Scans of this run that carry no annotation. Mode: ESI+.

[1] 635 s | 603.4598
160.9721	896
194.9515	808
352.7873	808
353.0436	794
379.8582	999
380.2217	779
383.0196	970
454.1248	808
485.7093	882
600.8412	882

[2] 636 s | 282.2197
149.1341	167
153.1317	156
163.1400	217
189.8774	146
210.1258	411
210.1597	151
211.1380	573
240.2725	350
241.2729	182
282.2213	999

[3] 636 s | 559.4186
160.9326	31
165.1038	39
167.9709	32
265.2569	38
292.0488	41
336.1684	46
336.2315	33
469.1090	33
524.4340	40
559.4220	999

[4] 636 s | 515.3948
185.9993	74
229.8826	65
238.1034	77
256.2667	61
274.2732	85
278.9125	61
284.2646	76
284.2985	84
513.4931	87
515.3957	999

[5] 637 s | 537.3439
172.8623	158
200.8680	66
256.2611	151
282.2745	69
318.7932	154
363.8006	102
381.8174	62
408.7849	175
426.7904	63
537.3373	999

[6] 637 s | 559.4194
204.8809	28
282.2874	26
301.1432	28
304.2605	30
318.0591	27
343.7577	25
347.7289	25
489.9346	25
523.4774	32
559.4158	999

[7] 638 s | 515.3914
166.0964	49
209.0439	48
256.2659	60
284.2623	61
284.2880	53
311.2915	51
358.8300	51
362.8452	59
377.7411	47
515.3927	999

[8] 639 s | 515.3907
188.8970	17
191.9700	18
256.2909	26
257.2621	21
284.2803	21
358.2431	17
374.6573	18
440.2808	20
513.5031	51
515.3926	999

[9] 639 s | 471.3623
170.0067	94
172.1163	589
191.9838	108
198.0377	59
198.9158	67
210.1133	52
226.0598	67
286.0286	67
377.2865	52
471.3657	999

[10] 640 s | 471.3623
172.1156	999
173.1183	112
182.9919	125
184.0245	116
184.0552	119
202.0292	159
214.0354	147
226.1066	116
238.8850	116
273.1237	125

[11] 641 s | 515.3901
184.9706	26
204.0054	27
286.0671	34
301.9640	33
333.1444	26
379.7815	27
464.2996	30
495.2573	36
513.5298	40
515.3894	999

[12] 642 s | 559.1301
145.9561	127
224.0901	300
271.9787	153
285.2324	130
301.0603	147
317.9726	141
324.7537	164
358.0719	150
425.0426	139
559.1356	999

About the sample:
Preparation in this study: Culture on 10% cheese curd agar 3 days, acetonitrile extraction with sonication 1 h, dried, redissolved in methanol; UPLC C18, water/ACN 0.1% formic acid gradient 10-100% B; Bruker compact or Impact II qTOF.
Run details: medium: 10% cheese curd agar; method: Bruker compact qTOF, 90% methanol; run type: medium control; extract: acetonitrile
Project: 20200311 Pseudomonas psychrophila sp JB418 MS2
